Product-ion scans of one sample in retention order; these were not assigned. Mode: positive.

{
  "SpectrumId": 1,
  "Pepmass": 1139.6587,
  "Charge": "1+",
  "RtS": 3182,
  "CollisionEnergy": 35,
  "mzs": [1081.536,1121.590,1111.668,1010.476,1082.560,1053.528],
  "intensities": [100,36,3,3,3,2]
}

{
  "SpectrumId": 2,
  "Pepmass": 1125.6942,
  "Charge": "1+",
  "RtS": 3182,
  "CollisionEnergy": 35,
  "mzs": [1066.572,1067.606,1107.629,1106.597,995.557,996.609,1039.613,1096.547,1097.584,1038.672,864.486,899.473],
  "intensities": [100,80,23,21,6,5,3,3,3,3,3,2]
}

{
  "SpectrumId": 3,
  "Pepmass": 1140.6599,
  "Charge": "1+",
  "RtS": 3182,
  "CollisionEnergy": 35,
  "mzs": [1081.627,1082.556,1121.590,1122.589,1010.552,1011.542,1053.639,1111.593,1112.597,1054.771],
  "intensities": [100,73,35,29,4,3,3,3,2,2]
}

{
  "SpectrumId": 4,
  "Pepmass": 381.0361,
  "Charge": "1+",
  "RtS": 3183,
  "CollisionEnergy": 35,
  "mzs": [312.964,311.992],
  "intensities": [100,35]
}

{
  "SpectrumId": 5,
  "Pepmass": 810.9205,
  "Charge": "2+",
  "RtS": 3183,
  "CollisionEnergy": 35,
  "mzs": [736.333,736.976,679.803,680.431,788.185,1164.511,722.614,666.140,1165.524,793.664,1065.524,1221.497,727.685,1222.549,994.393,1066.468,792.902,723.410,308.263,538.371,1166.466,780.301],
  "intensities": [100,97,62,42,34,32,23,23,18,16,14,11,8,7,7,7,7,6,4,4,3,3]
}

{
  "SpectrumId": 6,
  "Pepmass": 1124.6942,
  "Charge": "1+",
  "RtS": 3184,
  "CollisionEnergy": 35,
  "mzs": [1066.583,1065.567,1106.597,995.576,1105.576,1038.637,1067.621,1096.657,994.575,864.521],
  "intensities": [100,31,26,6,6,4,3,3,3,2]
}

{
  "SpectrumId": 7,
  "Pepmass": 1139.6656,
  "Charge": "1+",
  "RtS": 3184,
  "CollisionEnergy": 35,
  "mzs": [1081.565,1121.581,1010.670,1082.554,1111.620,1053.586],
  "intensities": [100,38,4,4,3,3]
}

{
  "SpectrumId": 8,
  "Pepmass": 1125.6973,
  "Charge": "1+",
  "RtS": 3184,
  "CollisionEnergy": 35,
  "mzs": [1067.633,1066.729,1107.636,1106.572,996.649,1065.818,1039.649,1097.652,995.663,1068.546],
  "intensities": [100,47,29,7,7,5,4,3,3,3]
}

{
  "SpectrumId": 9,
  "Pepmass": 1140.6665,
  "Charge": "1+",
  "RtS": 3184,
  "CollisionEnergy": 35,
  "mzs": [1082.580,1081.586,1122.535,1121.558,1011.551,1054.618,1112.483,1010.579],
  "intensities": [100,48,40,17,4,3,3,2]
}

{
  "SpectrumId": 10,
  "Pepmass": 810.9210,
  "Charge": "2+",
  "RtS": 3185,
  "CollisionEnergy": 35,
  "mzs": [736.539,680.042,1164.540,665.997,737.371,1165.525,787.885,788.523,722.292,1065.381,728.014,1221.561,723.120,793.135,1222.555,801.625,994.522,1066.477,680.950,308.221,794.059],
  "intensities": [100,49,16,13,11,11,11,10,9,7,7,7,7,6,5,4,4,4,3,3,2]
}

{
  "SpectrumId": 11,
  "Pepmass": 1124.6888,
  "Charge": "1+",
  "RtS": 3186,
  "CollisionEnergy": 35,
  "mzs": [1066.631,1065.766,1106.644,1105.789,995.528,1038.665,1096.567,1067.693,994.527,864.583,899.600],
  "intensities": [100,35,24,7,7,4,3,3,3,2,2]
}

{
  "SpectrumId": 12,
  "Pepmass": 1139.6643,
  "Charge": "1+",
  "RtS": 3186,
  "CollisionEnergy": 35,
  "mzs": [1081.599,1121.594,1010.514,1082.534,1111.627,1053.599],
  "intensities": [100,42,5,3,3,2]
}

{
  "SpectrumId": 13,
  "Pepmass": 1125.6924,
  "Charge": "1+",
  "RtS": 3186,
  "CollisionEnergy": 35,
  "mzs": [1067.598,1066.662,1106.600,1107.643,1065.959,995.534,996.580,1096.685,1038.488,1039.613,1097.653,864.627,1068.474],
  "intensities": [100,99,26,23,16,8,7,4,4,3,3,3,3]
}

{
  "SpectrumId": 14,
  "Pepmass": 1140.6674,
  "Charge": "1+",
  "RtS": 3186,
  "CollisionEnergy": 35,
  "mzs": [1082.590,1122.572,1081.659,1121.732,1011.525,1054.677,1083.563,1112.635],
  "intensities": [100,41,26,7,5,3,3,2]
}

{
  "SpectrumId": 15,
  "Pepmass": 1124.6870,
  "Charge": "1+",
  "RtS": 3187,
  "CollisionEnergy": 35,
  "mzs": [1066.541,1106.568,995.537,1096.548,1038.631,1067.556,864.522],
  "intensities": [100,21,6,3,3,3,2]
}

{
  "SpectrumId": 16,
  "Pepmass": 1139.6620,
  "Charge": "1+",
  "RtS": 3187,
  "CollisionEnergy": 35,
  "mzs": [1081.515,1121.579,1010.438,1082.542,1053.565,1111.553],
  "intensities": [100,38,4,3,3,3]
}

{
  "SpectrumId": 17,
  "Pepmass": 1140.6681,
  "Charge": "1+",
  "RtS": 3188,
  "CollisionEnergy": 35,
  "mzs": [1082.537,1122.613,1081.506,1121.732,1011.606,1054.582,1112.637],
  "intensities": [100,38,21,10,4,2,2]
}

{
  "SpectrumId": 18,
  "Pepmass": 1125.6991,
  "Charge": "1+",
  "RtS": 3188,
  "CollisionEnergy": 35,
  "mzs": [1067.671,1107.641,1066.789,996.601,1039.770,1106.983,1068.588,1097.707,995.785,1065.724],
  "intensities": [100,32,27,7,5,4,4,4,3,2]
}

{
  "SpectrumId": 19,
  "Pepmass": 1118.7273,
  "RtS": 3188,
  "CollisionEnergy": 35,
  "mzs": [1091.851,1067.369,1100.581,866.342,1071.828,863.674,809.727,610.249,910.934,711.632,1062.924,605.651,763.694,989.944,385.140,1008.149,1026.146,946.053,1098.897],
  "intensities": [100,86,70,69,61,43,37,36,35,35,28,28,27,25,25,24,22,21,10]
}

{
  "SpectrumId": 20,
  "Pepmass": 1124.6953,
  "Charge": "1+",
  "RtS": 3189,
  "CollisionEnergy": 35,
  "mzs": [1066.634,1065.787,1106.599,995.556,1105.756,1096.563,1067.593,1038.641],
  "intensities": [100,27,26,7,5,4,4,4]
}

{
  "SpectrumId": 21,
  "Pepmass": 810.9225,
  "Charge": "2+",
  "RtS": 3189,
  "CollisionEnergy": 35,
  "mzs": [736.556,680.036,788.084,1164.522,722.694,666.010,1165.447,737.396,1065.455,1221.467,793.620,680.899,727.590,1066.532,1222.520,801.642,994.438,792.809,995.514,789.039,308.228,1166.546],
  "intensities": [100,46,20,18,15,12,10,10,8,7,7,6,6,5,4,4,3,3,3,3,2,2]
}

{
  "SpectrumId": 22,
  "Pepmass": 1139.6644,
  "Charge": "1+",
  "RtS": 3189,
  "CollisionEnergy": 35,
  "mzs": [1081.547,1121.586,1010.469,1082.611,1111.632,1053.605],
  "intensities": [100,37,5,3,3,2]
}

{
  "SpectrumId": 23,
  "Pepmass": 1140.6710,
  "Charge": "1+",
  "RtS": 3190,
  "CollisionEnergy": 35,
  "mzs": [1082.540,1081.503,1122.630,1121.739,1011.487,1112.633,1054.634],
  "intensities": [100,36,36,19,4,3,3]
}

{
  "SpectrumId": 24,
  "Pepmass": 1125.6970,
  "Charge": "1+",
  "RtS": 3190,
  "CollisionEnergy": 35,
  "mzs": [1067.624,1066.698,1107.612,1106.600,1065.895,996.545,995.554,1039.655,1097.549,1068.585,1038.724,1096.575,1063.661,864.558],
  "intensities": [100,78,28,17,9,7,5,4,4,3,2,2,2,2]
}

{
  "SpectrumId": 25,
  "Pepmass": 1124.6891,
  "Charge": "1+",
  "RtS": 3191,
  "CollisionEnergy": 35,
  "mzs": [1066.608,1065.643,1106.650,1105.691,995.606,994.586,1096.696,1038.594,1067.664,1095.567,863.474],
  "intensities": [100,65,24,14,7,5,4,4,3,2,2]
}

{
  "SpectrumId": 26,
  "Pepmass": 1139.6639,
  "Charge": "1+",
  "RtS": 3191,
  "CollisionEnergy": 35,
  "mzs": [1081.576,1121.590,1111.526,1053.505,1010.566,1082.655],
  "intensities": [100,37,4,4,3,2]
}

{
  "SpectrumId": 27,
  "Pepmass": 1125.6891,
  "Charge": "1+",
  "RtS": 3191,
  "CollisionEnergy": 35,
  "mzs": [1067.609,1066.527,1107.626,1106.574,995.676,996.616,1097.700,1039.657,1038.787,1096.564,864.498,1068.440],
  "intensities": [100,86,27,18,6,6,3,3,3,3,2,2]
}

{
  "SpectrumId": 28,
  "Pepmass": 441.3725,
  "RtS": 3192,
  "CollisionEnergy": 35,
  "mzs": [233.164,423.449,395.167,287.326,215.159,191.208,189.214,159.198,405.453,235.172,245.123,173.222,285.246,149.156,217.073,163.184,135.108,161.205,261.299,201.090,203.209,207.154],
  "intensities": [100,92,83,80,60,42,29,27,21,20,20,18,17,17,13,12,12,11,11,10,9,9]
}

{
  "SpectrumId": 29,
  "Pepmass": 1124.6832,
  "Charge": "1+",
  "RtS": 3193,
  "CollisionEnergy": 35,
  "mzs": [1066.588,1065.653,1106.651,1105.671,995.542,994.528,1096.632,1038.615,1067.618],
  "intensities": [100,52,24,13,7,5,4,3,3]
}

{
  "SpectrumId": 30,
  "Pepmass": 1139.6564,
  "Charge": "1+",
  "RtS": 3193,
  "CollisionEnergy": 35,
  "mzs": [1081.549,1121.562,1010.495,1111.628,1082.543,1053.608],
  "intensities": [100,41,5,4,3,3]
}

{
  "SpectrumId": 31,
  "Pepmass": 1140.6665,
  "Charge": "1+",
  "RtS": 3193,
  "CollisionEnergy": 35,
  "mzs": [1082.633,1122.631,1081.779,1121.780,1011.653,1112.580,1083.635,1054.695],
  "intensities": [100,40,37,12,4,3,3,3]
}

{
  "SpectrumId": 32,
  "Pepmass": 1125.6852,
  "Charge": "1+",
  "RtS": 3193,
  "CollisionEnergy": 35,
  "mzs": [1067.639,1066.763,1107.594,1106.565,996.556,1039.694,1097.583,995.687,865.607],
  "intensities": [100,46,30,7,6,4,4,4,2]
}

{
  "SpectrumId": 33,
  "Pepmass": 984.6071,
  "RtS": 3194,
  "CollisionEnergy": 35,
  "mzs": [662.860,822.046,570.420,965.810,713.281,397.755,899.954,728.581,520.979,583.126,759.621,966.637,667.792,820.943,940.608,700.447,632.782,327.089,956.199,784.422,611.995,531.690],
  "intensities": [100,79,60,51,50,47,43,43,42,41,40,34,34,31,29,29,28,23,21,21,16,16]
}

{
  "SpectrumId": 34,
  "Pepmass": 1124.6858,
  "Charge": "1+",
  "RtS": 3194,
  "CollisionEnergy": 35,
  "mzs": [1066.614,1106.599,1065.716,995.614,1038.665,1067.597,1096.775,994.722,1105.604,899.485],
  "intensities": [100,25,21,7,4,4,3,3,2,2]
}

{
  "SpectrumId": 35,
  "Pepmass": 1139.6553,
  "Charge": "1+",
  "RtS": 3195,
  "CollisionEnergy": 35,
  "mzs": [1081.517,1121.549,1010.556,1082.587,1111.528,1053.532],
  "intensities": [100,38,4,3,3,3]
}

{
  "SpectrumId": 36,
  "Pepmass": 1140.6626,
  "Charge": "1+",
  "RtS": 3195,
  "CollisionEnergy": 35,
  "mzs": [1081.627,1082.540,1122.570,1121.582,1011.521,1010.557,1054.598,1111.516,1112.575,1053.560],
  "intensities": [100,96,40,37,4,4,3,3,3,2]
}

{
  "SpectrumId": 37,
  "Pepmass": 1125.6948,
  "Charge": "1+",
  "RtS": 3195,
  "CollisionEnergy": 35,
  "mzs": [1067.600,1066.563,1107.593,1106.664,996.625,1039.646,995.703,1097.698,1068.472,865.458],
  "intensities": [100,44,22,10,6,4,4,3,2,2]
}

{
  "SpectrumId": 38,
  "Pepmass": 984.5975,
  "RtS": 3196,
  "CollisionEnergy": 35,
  "mzs": [662.800,570.779,607.412,965.440,685.185,904.279,920.628,753.461,925.751,902.430,956.342,982.206,630.344,591.607,828.841,966.736,497.836,812.463,821.569,595.458,948.674,645.306],
  "intensities": [100,28,12,10,9,8,8,7,7,7,6,6,6,5,5,4,4,4,4,4,4,4]
}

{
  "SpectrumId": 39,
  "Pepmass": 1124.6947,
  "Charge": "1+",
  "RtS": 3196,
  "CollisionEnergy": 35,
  "mzs": [1066.499,1106.647,995.587,1105.967,1038.665,1096.747],
  "intensities": [100,19,6,4,3,2]
}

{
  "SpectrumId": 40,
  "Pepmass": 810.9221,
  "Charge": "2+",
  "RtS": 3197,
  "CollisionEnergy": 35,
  "mzs": [736.553,680.466,679.780,788.059,1164.449,666.451,1165.469,737.464,722.334,1221.500,665.750,727.602,722.965,1065.422,793.590,1222.520,792.839,801.647,1066.375,994.305,308.205,1166.542],
  "intensities": [100,29,26,18,13,11,10,10,9,9,7,5,5,5,5,5,4,3,3,3,3,3]
}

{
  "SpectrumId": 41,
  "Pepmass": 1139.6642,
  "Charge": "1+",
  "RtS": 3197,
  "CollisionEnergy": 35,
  "mzs": [1081.547,1121.588,1010.479,1082.537,1053.437,1111.574],
  "intensities": [100,38,4,4,3,3]
}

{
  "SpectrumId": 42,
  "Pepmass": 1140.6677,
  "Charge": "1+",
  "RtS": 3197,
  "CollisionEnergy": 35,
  "mzs": [1082.597,1081.615,1122.598,1121.684,1010.575,1011.580,1054.605,1112.539,1111.455],
  "intensities": [100,87,35,35,4,4,3,3,3]
}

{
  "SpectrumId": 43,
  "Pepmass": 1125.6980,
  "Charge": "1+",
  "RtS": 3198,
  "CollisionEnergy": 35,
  "mzs": [1067.660,1107.597,1066.840,996.592,1097.525,1039.764,995.759,1068.724,1039.113,1063.623],
  "intensities": [100,28,21,6,5,3,3,2,2,2]
}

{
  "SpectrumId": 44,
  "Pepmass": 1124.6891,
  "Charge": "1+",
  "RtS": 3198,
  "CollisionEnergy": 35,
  "mzs": [1066.600,1106.621,1065.576,1105.854,995.575,1067.639,1038.636,1096.681,994.820],
  "intensities": [100,23,22,7,6,4,4,4,3]
}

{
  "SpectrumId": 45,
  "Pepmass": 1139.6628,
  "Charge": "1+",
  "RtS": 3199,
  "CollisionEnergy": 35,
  "mzs": [1081.574,1121.548,1010.523,1053.576,1082.659,1111.492],
  "intensities": [100,37,4,4,3,3]
}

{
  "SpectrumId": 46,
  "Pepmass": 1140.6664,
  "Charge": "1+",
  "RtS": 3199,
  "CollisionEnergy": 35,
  "mzs": [1082.533,1122.607,1081.474,1121.674,1054.591,1112.595,1011.636,1083.524,1010.704],
  "intensities": [100,36,25,10,3,3,3,2,2]
}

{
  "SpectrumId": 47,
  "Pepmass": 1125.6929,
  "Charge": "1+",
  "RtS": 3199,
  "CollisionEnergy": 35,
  "mzs": [1067.590,1066.551,1107.636,1106.652,996.600,995.616,1039.553,1097.704,1096.579,1038.647,864.548,1068.472,865.578,1063.688],
  "intensities": [100,96,30,24,6,6,5,4,3,3,2,2,2,2]
}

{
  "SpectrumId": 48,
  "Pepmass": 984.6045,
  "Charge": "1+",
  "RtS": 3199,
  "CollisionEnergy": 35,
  "mzs": [662.461,663.086,616.099,827.412,702.004,609.101,493.564,938.531,480.237,812.444,821.706,571.522,688.007,603.508,543.624,924.020,704.559,498.042,759.707,583.726,921.814,798.301],
  "intensities": [100,72,46,32,18,15,14,13,13,12,12,12,12,11,11,10,10,8,8,8,7,7]
}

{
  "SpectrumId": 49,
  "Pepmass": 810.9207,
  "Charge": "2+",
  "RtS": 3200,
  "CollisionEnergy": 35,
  "mzs": [736.543,680.063,1164.538,788.152,666.025,722.552,737.391,1165.588,793.160,1221.526,1065.480,728.033,681.046,1222.447,994.406,1066.523,801.501,308.294,1166.507,788.959,764.489],
  "intensities": [100,46,17,15,13,13,12,9,8,7,7,5,4,4,4,3,3,3,3,2,2]
}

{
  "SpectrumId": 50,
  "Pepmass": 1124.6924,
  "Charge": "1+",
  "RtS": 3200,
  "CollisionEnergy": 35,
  "mzs": [1066.595,1065.625,1106.637,1105.714,995.523,994.490,1038.654,1096.756,1067.621],
  "intensities": [100,61,24,16,8,4,4,3,2]
}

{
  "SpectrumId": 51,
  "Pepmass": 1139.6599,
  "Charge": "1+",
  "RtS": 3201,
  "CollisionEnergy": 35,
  "mzs": [1081.606,1121.613,1010.604,1082.560,1053.505,1111.583],
  "intensities": [100,40,4,3,3,3]
}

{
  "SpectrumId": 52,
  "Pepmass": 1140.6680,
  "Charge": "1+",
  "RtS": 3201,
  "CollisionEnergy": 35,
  "mzs": [1082.538,1122.618,1081.510,1121.761,1011.649,1054.583,1112.673],
  "intensities": [100,35,31,16,3,3,3]
}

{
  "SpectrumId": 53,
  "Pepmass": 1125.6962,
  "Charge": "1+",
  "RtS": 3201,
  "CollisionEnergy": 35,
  "mzs": [1066.589,1067.608,1106.599,1107.590,995.633,996.660,1038.607,1096.650,1097.732,1039.650,864.526],
  "intensities": [100,69,23,19,7,5,3,3,3,2,2]
}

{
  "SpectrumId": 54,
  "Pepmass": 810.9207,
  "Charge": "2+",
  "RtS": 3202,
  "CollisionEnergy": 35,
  "mzs": [736.548,680.081,1164.497,722.668,788.586,737.408,666.041,1165.583,787.865,1065.453,680.916,1221.521,793.059,794.124,727.585,994.466,1222.579,728.484,1066.548,456.266,801.710,308.334],
  "intensities": [100,50,16,14,13,13,12,10,9,7,7,6,6,5,4,4,4,3,2,2,2,2]
}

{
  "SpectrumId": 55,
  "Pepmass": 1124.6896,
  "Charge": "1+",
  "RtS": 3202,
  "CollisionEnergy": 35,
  "mzs": [1066.611,1106.646,1065.585,1105.802,995.714,1067.548,1038.691,1096.701,994.744,864.575],
  "intensities": [100,23,21,6,5,4,4,4,3,2]
}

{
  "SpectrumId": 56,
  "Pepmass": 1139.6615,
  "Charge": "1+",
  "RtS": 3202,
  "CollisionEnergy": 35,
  "mzs": [1081.552,1121.540,1010.515,1111.644,1053.602,1082.493],
  "intensities": [100,40,4,3,3,2]
}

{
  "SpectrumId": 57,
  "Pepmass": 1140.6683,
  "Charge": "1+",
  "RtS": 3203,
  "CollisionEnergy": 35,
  "mzs": [1082.566,1081.551,1122.626,1121.736,1011.506,1054.588,1112.684],
  "intensities": [100,45,35,20,4,3,2]
}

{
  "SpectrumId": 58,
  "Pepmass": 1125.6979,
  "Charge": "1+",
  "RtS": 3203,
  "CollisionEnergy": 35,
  "mzs": [1066.596,1067.636,1106.651,1107.652,995.607,996.639,1096.526,1038.617,1039.643,1097.710],
  "intensities": [100,63,22,18,6,4,4,4,2,2]
}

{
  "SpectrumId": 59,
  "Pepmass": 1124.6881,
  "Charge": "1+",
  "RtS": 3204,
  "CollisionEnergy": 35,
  "mzs": [1066.603,1106.684,1065.769,995.551,1106.060,1096.795,1038.684,864.481,1067.641],
  "intensities": [100,23,17,7,6,4,3,3,2]
}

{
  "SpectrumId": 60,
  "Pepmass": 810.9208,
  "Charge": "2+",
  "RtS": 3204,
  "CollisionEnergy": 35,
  "mzs": [736.357,737.027,680.458,679.780,788.022,1164.474,722.591,665.994,1221.576,793.425,1165.516,1065.418,1222.588,727.613,994.358,789.000,456.240,1066.478,714.061,671.152,538.247,780.445],
  "intensities": [100,81,46,40,32,25,24,22,15,15,13,11,8,8,5,5,4,4,4,3,3,3]
}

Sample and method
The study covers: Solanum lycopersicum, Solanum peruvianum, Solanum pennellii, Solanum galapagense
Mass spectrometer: LTQ-FT (Thermo Fisher Scientific)
Sample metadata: tissue: fruit; organism: Solanum peruvianum; cultivar: LA3858
Study: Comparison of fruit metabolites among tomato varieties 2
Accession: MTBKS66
